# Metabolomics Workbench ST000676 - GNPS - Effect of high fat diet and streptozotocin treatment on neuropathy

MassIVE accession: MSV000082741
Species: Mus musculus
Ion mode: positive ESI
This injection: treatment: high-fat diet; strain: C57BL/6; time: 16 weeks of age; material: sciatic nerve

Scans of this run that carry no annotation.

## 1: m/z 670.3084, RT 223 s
541.1575 (6), 597.2181 (20), 653.2786 (100), 670.3071 (24)

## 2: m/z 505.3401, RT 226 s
59.0622 (13), 89.0593 (3), 115.0883 (4), 133.0857 (4), 338.2154 (3), 362.2249 (3), 391.2929 (3), 447.3647 (4), 496.8778 (20), 505.3389 (100)

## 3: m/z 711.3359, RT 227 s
59.0626 (7), 266.9789 (27), 321.3361 (7), 413.2771 (8), 626.4271 (14), 649.1743 (6), 651.1230 (10), 651.2510 (6), 651.3537 (16), 711.3390 (100)

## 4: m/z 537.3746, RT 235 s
129.0527 (13), 147.0682 (9), 239.2477 (6), 282.0489 (12), 385.2948 (92), 403.3071 (100), 413.2732 (8), 442.1157 (5), 457.3518 (9), 519.3734 (20)

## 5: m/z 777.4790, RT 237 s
219.1716 (11), 485.3740 (7), 592.5234 (10), 604.5261 (6), 648.3271 (13), 662.6022 (10), 662.6289 (11), 742.4362 (6), 760.4534 (6), 777.4863 (100)

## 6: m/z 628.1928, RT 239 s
223.0642 (17), 266.9987 (13), 281.0495 (15), 341.0175 (14), 355.0689 (66), 371.1014 (100), 429.0870 (16), 445.1142 (23), 593.1566 (11), 628.1926 (88)

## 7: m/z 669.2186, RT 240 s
59.0623 (12), 219.1734 (90), 279.0963 (29), 413.2609 (13), 540.3090 (8), 596.3730 (35), 606.8785 (5), 609.2250 (4), 650.9648 (4), 669.2239 (100)

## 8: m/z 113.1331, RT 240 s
68.0494 (35), 69.0731 (35), 70.0667 (35), 71.0599 (74), 71.9437 (48), 71.9506 (36), 81.0597 (67), 85.0625 (39), 96.0833 (100)

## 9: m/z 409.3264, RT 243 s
113.1306 (1), 149.0225 (23), 150.0257 (11), 167.0321 (4), 168.0377 (2), 262.1499 (1), 279.1620 (2), 280.1634 (3), 392.2885 (29), 409.3253 (100)

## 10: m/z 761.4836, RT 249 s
179.1054 (3), 184.0728 (3), 219.1738 (63), 688.3963 (3), 744.4576 (9), 761.4840 (100)

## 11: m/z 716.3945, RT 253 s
119.0848 (9), 285.1720 (5), 411.1971 (3), 431.2276 (12), 539.2756 (4), 563.2823 (10), 565.2952 (26), 601.5189 (15), 699.3765 (77), 716.4002 (100)

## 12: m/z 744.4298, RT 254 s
119.0850 (5), 414.2661 (3), 563.2849 (4), 565.3002 (3), 603.5377 (9), 629.5410 (36), 699.3786 (7), 727.5233 (10), 728.4843 (3), 744.4397 (100)

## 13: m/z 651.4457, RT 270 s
198.0858 (21), 219.1736 (23), 261.1093 (14), 301.1341 (3), 373.3169 (7), 413.2735 (2), 416.2516 (31), 634.4091 (11), 634.4337 (4), 651.4532 (100)

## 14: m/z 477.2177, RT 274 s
215.1417 (8), 223.0497 (10), 243.1715 (3), 271.2050 (14), 279.1129 (24), 305.0323 (10), 335.1772 (46), 361.0948 (34), 417.1593 (100), 477.2194 (8)

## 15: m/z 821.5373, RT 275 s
219.1727 (30), 350.1702 (70), 431.2359 (10), 568.3317 (70), 603.3314 (23), 702.4286 (8), 730.4423 (18), 786.4587 (9), 786.4948 (100), 804.5359 (10)

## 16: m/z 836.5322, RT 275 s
337.2726 (52), 361.2749 (3), 385.2701 (44), 647.5007 (3), 801.5040 (6), 819.5156 (30), 836.5206 (100)

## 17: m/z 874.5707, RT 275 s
575.5027 (8), 577.5190 (5), 601.5148 (6), 689.6380 (89), 874.5711 (100)

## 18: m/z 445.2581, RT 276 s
164.9832 (8), 179.0026 (13), 247.0604 (13), 301.1415 (5), 312.2965 (7), 329.1365 (5), 384.9167 (6), 399.3659 (11), 427.2447 (100), 428.3779 (10)

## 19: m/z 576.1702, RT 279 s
280.1801 (3), 315.0622 (3), 463.0412 (13), 463.0662 (6), 479.0807 (62), 503.2954 (10), 520.0937 (20), 520.1140 (40), 559.3353 (5), 576.1686 (100)

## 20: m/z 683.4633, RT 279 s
59.0625 (3), 510.1859 (9), 511.1893 (13), 566.2519 (5), 567.2546 (11), 621.3112 (4), 622.3166 (17), 623.3152 (100), 683.4600 (63)

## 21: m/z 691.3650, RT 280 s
71.0615 (11), 301.1406 (28), 413.2650 (92), 576.5079 (6), 691.3747 (100)

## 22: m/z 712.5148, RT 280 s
88.1131 (15), 89.1125 (2), 301.1417 (1), 569.4430 (1), 597.4751 (1), 621.3215 (4), 621.3373 (2), 644.2968 (6), 710.1509 (2), 712.5171 (100)

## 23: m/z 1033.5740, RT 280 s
413.2653 (38), 643.2910 (68), 1033.5665 (100)

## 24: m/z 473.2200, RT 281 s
147.0208 (10), 165.0316 (4), 229.0035 (4), 305.0340 (5), 361.0964 (10), 361.1940 (5), 417.1591 (100), 473.2229 (53)

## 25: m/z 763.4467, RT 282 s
143.1200 (15), 143.1546 (100), 184.0735 (5), 621.3144 (5), 643.2727 (7), 703.2806 (6), 703.3068 (17), 721.3209 (9), 722.2792 (5), 763.4550 (88)

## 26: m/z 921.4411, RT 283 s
301.1403 (18), 643.2935 (100), 921.4440 (71)

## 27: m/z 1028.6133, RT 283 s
509.1866 (3), 565.2477 (7), 621.3109 (100), 638.3361 (42), 1028.6034 (22)

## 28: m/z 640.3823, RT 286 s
336.1815 (5), 337.1839 (4), 454.1273 (5), 455.1298 (6), 510.1892 (16), 511.1920 (24), 566.2516 (9), 567.2541 (27), 622.3138 (11), 623.3157 (100)

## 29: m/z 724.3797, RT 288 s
102.1282 (27), 103.0864 (5), 103.1312 (9), 104.0702 (4), 511.1898 (3), 621.3082 (13), 622.3130 (25), 623.3152 (66), 667.2048 (3), 683.2263 (100)

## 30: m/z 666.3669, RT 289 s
509.1828 (11), 565.2458 (10), 621.3101 (95), 666.3676 (100)

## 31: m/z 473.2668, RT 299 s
59.0613 (12), 147.0209 (11), 147.1183 (8), 301.1421 (15), 361.1100 (7), 413.2641 (100), 414.2599 (26), 415.2729 (7), 417.1582 (50), 473.2654 (94)

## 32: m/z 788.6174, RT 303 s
184.0720 (10), 510.3124 (2), 590.5512 (3), 599.5091 (2), 603.5336 (22), 608.5469 (2), 708.5766 (5), 770.6049 (5), 770.6387 (2), 788.6132 (100)

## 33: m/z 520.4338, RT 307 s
88.1128 (48), 102.1304 (4), 368.3058 (4), 377.0876 (4), 386.3052 (5), 391.2022 (7), 414.2762 (5), 502.3658 (6), 503.3034 (22), 520.4308 (100)

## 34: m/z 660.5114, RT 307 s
184.0729 (94), 270.3143 (4), 519.4509 (6), 643.3787 (5), 660.5107 (100)

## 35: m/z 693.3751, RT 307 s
88.1099 (11), 301.1422 (23), 302.1410 (13), 303.1409 (12), 413.2529 (12), 413.2706 (22), 414.2661 (47), 415.2723 (68), 578.5228 (100), 676.4984 (10)

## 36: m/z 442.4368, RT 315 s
59.0627 (28), 59.0749 (5), 341.1004 (5), 365.3141 (5), 389.4049 (7), 425.3237 (14), 425.3557 (4), 425.3935 (18), 425.4183 (5), 442.4353 (100)

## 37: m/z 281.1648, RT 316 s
121.0285 (4), 122.0338 (4), 149.0223 (62), 150.0258 (82), 151.0277 (100), 206.0876 (9), 207.0902 (19), 281.1625 (25)

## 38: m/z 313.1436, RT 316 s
91.0544 (82), 121.0263 (6), 149.0218 (100), 205.0853 (42), 239.0682 (12), 263.2375 (3), 271.2877 (3), 296.1954 (6), 296.2235 (3)

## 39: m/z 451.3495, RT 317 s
59.0629 (28), 60.0632 (4), 173.0767 (4), 333.1641 (4), 352.3418 (4), 352.3736 (5), 391.3208 (4), 419.3834 (4), 433.3926 (4), 451.3478 (100)

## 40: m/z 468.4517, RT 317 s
59.0621 (31), 177.1140 (9), 283.1743 (28), 380.3879 (5), 433.3705 (6), 433.4127 (12), 451.3613 (8), 451.4094 (34), 451.4525 (15), 468.4523 (100)

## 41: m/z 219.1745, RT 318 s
54.9875 (5), 91.0567 (3), 98.9755 (46), 105.0674 (4), 121.1029 (4), 133.1008 (3), 158.9973 (6), 159.0314 (16), 203.1430 (19), 219.1720 (100)

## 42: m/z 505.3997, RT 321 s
59.0632 (52), 115.0841 (11), 361.2855 (5), 487.4519 (16), 488.3351 (9), 505.3941 (100)

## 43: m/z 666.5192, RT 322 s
184.0715 (4), 590.4601 (4), 608.4628 (100), 621.3423 (96), 649.3354 (3), 666.5197 (21)

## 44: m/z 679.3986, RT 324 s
59.0632 (6), 184.0733 (100), 185.0760 (19), 621.3444 (5)

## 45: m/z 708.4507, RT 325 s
88.1132 (100), 184.0720 (7), 430.2478 (5), 524.4865 (7), 525.5075 (18), 621.3391 (29), 621.3617 (17), 649.4913 (37)

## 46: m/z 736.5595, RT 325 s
184.0731 (16), 595.4706 (11), 678.5062 (100)

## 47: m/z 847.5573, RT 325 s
219.1740 (10), 552.3406 (6), 567.2143 (6), 662.6203 (29), 706.5584 (5), 718.4081 (11), 770.5143 (24), 789.6255 (10), 830.5245 (27), 847.5511 (100)

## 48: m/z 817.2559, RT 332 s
59.0620 (6), 179.1039 (8), 184.0679 (8), 219.1727 (26), 637.5995 (6), 758.4450 (6), 799.6431 (7), 800.5225 (16), 806.5149 (5), 817.2584 (100)

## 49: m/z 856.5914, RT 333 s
71.0612 (2), 184.0720 (3), 207.9970 (8), 579.5184 (2), 649.5173 (5), 671.4995 (18), 769.4680 (9), 798.5798 (3), 838.6464 (2), 856.5814 (100)

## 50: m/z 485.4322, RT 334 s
59.0636 (20), 221.1398 (2), 256.2635 (2), 440.4268 (1), 450.4354 (2), 467.3495 (3), 485.4298 (100)

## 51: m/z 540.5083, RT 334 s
59.0623 (100), 261.1119 (20), 491.4519 (55), 505.3885 (28), 523.4278 (85), 523.4538 (42), 523.4764 (42), 523.4973 (28)

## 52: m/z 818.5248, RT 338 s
184.0720 (32), 219.1747 (21), 385.2723 (38), 620.6013 (18), 633.5667 (11), 638.5938 (37), 656.6181 (47), 731.5461 (33), 738.5428 (11), 760.5849 (100)

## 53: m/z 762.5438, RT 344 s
184.0724 (3), 335.2577 (5), 577.5182 (59), 621.4868 (100), 704.5227 (7)

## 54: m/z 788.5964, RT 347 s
184.0726 (20), 602.5184 (4), 603.5317 (89), 647.4991 (10), 730.5380 (100)

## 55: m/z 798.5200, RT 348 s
149.0227 (3), 279.1595 (1), 327.2913 (3), 361.2741 (1), 391.2849 (21), 613.5164 (34), 615.4992 (2), 672.5052 (2), 739.4953 (1), 798.5303 (100)

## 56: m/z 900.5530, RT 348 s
184.0741 (2), 601.5161 (13), 603.5351 (6), 715.6479 (4), 717.4941 (5), 782.5386 (2), 841.4768 (10), 842.6701 (3), 883.8051 (2), 900.5513 (100)

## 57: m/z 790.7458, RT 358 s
369.3511 (9), 404.3877 (4), 603.5330 (15), 604.5374 (22), 605.5397 (100), 649.5088 (17)

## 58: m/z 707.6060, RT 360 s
124.9997 (3), 184.0730 (100), 185.0759 (30), 186.0773 (6), 705.2883 (5)

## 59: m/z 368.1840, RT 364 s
135.1106 (31), 147.1167 (80), 149.1337 (64), 161.1265 (100), 189.1601 (54), 205.1973 (75), 243.2207 (82), 257.2325 (21), 273.2604 (43), 323.3170 (47)

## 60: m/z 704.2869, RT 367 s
184.0735 (100), 185.0767 (12), 686.5690 (3)

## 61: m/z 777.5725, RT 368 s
184.0747 (4), 591.5345 (13), 592.5349 (100), 636.5080 (10)

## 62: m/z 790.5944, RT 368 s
184.0734 (19), 369.3521 (7), 603.5320 (12), 604.5347 (18), 605.5415 (100), 649.5193 (42), 732.5475 (49)

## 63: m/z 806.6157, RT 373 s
86.0977 (4), 124.9999 (9), 184.0728 (100), 184.8552 (3), 184.9615 (6), 185.1671 (3), 496.3390 (7), 550.3290 (4), 623.4990 (3), 803.9984 (24)

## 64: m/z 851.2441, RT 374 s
356.0684 (22), 372.1016 (26), 445.1148 (20), 666.5446 (22), 666.5718 (23), 732.5558 (24), 733.5472 (40), 764.4572 (19), 806.5723 (79), 851.2446 (100)

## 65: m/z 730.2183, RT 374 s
184.0732 (100), 185.0778 (7)

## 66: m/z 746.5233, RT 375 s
184.0722 (4), 310.2731 (3), 339.2887 (20), 362.2438 (3), 364.2614 (5), 383.2562 (12), 385.2749 (7), 603.5278 (5), 605.4952 (6), 746.5213 (100)

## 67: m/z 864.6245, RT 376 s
184.0737 (9), 679.5627 (28), 806.5677 (100)

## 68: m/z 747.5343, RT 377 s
184.0727 (52), 308.2964 (35), 339.2901 (43), 340.2940 (50), 364.2621 (41), 383.2568 (66), 384.2604 (78), 604.5341 (100), 606.4955 (49), 730.5627 (78)

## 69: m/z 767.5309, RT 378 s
624.5052 (17), 625.5089 (18), 626.5137 (84), 767.5330 (100)

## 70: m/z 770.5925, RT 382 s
184.0733 (19), 313.2725 (10), 341.3033 (9), 573.4889 (17), 580.5327 (8), 581.5410 (29), 591.4988 (19), 627.5333 (100), 629.5480 (7), 753.5417 (16)

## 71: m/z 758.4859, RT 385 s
86.0983 (4), 125.0007 (9), 184.0735 (100), 184.8572 (7), 184.9629 (6), 185.0668 (5), 185.1690 (5), 496.3398 (9), 575.5057 (4), 756.1525 (25)

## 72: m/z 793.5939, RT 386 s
184.0725 (3), 605.5506 (6), 606.5530 (36), 607.5562 (30), 608.5609 (100), 650.5251 (5), 651.5255 (5), 652.5262 (23)

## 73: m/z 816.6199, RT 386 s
184.0736 (12), 631.5654 (100), 675.5335 (15), 758.5704 (90)

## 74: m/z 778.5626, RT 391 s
184.0727 (12), 262.2513 (2), 579.5288 (3), 593.5383 (4), 598.5568 (5), 605.5455 (4), 637.5189 (26), 720.5534 (14), 760.6094 (9), 778.5724 (100)

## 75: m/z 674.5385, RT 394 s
285.2430 (100), 292.3008 (4), 311.2592 (14), 364.2610 (6), 390.2769 (59), 408.2516 (7), 533.4924 (38), 656.5025 (4)

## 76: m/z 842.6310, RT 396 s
184.0730 (11), 657.5803 (69), 701.5471 (3), 784.5850 (100)

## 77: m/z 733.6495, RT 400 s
124.9999 (3), 184.0733 (100), 185.0761 (43), 186.0775 (19), 715.5995 (8), 731.2725 (4)

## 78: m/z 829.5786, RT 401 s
184.0714 (23), 465.3348 (4), 472.2478 (4), 601.5153 (3), 649.6335 (10), 667.6302 (3), 742.5112 (11), 811.6566 (4), 811.6994 (12), 829.5754 (100)

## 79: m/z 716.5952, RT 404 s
184.0727 (24), 536.5424 (20), 536.5641 (5), 554.5461 (25), 575.5009 (100), 601.5107 (12)

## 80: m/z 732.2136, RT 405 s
124.9994 (3), 184.0726 (100), 185.0786 (4), 590.5275 (6), 591.5306 (3), 713.6082 (4)

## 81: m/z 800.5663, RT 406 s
184.0685 (100), 185.0711 (36), 339.2860 (64), 385.2676 (43), 388.2574 (65), 411.2847 (34), 413.2933 (89), 416.2865 (85), 659.5306 (90), 741.4677 (58)

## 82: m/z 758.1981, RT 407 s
124.9998 (4), 184.0725 (100), 185.0777 (5)

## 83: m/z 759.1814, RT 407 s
184.0727 (100), 185.0751 (19), 734.5516 (5), 756.5416 (9), 757.5663 (4)

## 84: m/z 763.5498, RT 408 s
184.0735 (100), 185.0762 (45), 186.0780 (34), 187.0812 (5), 761.1614 (5)

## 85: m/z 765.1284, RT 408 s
184.0725 (100), 185.0759 (50), 186.0765 (55), 187.0811 (13), 762.1823 (7)

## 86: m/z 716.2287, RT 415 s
184.0740 (42), 339.2982 (47), 340.2885 (33), 376.2597 (31), 575.4998 (100), 575.5165 (85), 575.5403 (35), 577.5143 (95), 601.5078 (68), 601.5396 (61)

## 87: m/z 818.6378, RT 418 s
184.0721 (7), 633.5800 (100), 677.5486 (47), 760.5845 (46)

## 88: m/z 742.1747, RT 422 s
264.2694 (20), 278.2896 (9), 544.5405 (9), 550.5549 (27), 562.5524 (41), 601.5104 (10), 601.5339 (14), 627.5397 (31), 724.6086 (100), 725.5067 (11)

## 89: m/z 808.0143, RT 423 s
184.0720 (7), 262.2536 (14), 263.2554 (9), 609.5714 (10), 626.5831 (6), 627.5879 (37), 645.6031 (8), 749.5010 (4), 749.5743 (8), 789.6388 (100)

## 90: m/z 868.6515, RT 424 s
184.0736 (8), 683.5959 (87), 810.5982 (100)

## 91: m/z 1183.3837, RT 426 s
937.1078 (9), 993.6548 (8), 1050.1879 (9), 1087.3365 (10), 1120.3590 (39), 1120.6914 (12), 1123.7244 (8), 1173.2578 (12), 1177.7029 (10), 1183.3838 (100)

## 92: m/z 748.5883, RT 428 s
184.0731 (25), 285.2413 (3), 313.2739 (13), 341.3044 (3), 551.5023 (19), 569.5092 (6), 607.5450 (1), 746.1960 (1), 748.5849 (100)

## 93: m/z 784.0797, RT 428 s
184.0722 (100), 577.5106 (28), 578.5140 (12), 621.6003 (25), 628.5286 (15), 642.5618 (30), 724.4923 (12), 766.6163 (27), 774.5682 (14), 774.6000 (21)

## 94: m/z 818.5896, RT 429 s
184.0729 (14), 633.5804 (72), 760.5836 (23), 818.5994 (100)

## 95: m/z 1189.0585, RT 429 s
289.1529 (6), 887.5947 (5), 1087.3081 (5), 1120.3624 (29), 1120.7072 (8), 1173.2816 (5), 1183.3809 (100), 1183.7218 (15), 1183.7517 (5), 1189.0634 (9)

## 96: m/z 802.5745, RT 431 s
184.0729 (8), 390.2758 (7), 413.3051 (17), 522.3489 (4), 536.3089 (1), 661.5539 (7), 742.5066 (1), 744.5876 (34), 770.5982 (1), 802.5808 (100)

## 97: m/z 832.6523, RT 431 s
184.0736 (13), 774.6027 (100), 832.6578 (57)

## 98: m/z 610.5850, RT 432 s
59.0631 (3), 252.2686 (7), 264.2682 (47), 282.2775 (5), 562.5575 (9), 574.5558 (36), 575.4921 (11), 592.5668 (100), 610.5800 (51)

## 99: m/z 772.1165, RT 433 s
184.0730 (12), 264.2683 (12), 562.5553 (5), 574.5558 (28), 576.5718 (3), 592.5644 (37), 610.5742 (5), 754.6176 (100)

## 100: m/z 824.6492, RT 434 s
184.0734 (48), 262.0491 (5), 264.2679 (12), 282.2812 (5), 626.5846 (35), 628.6103 (6), 644.5920 (77), 645.5471 (5), 662.6071 (79), 806.6512 (100)
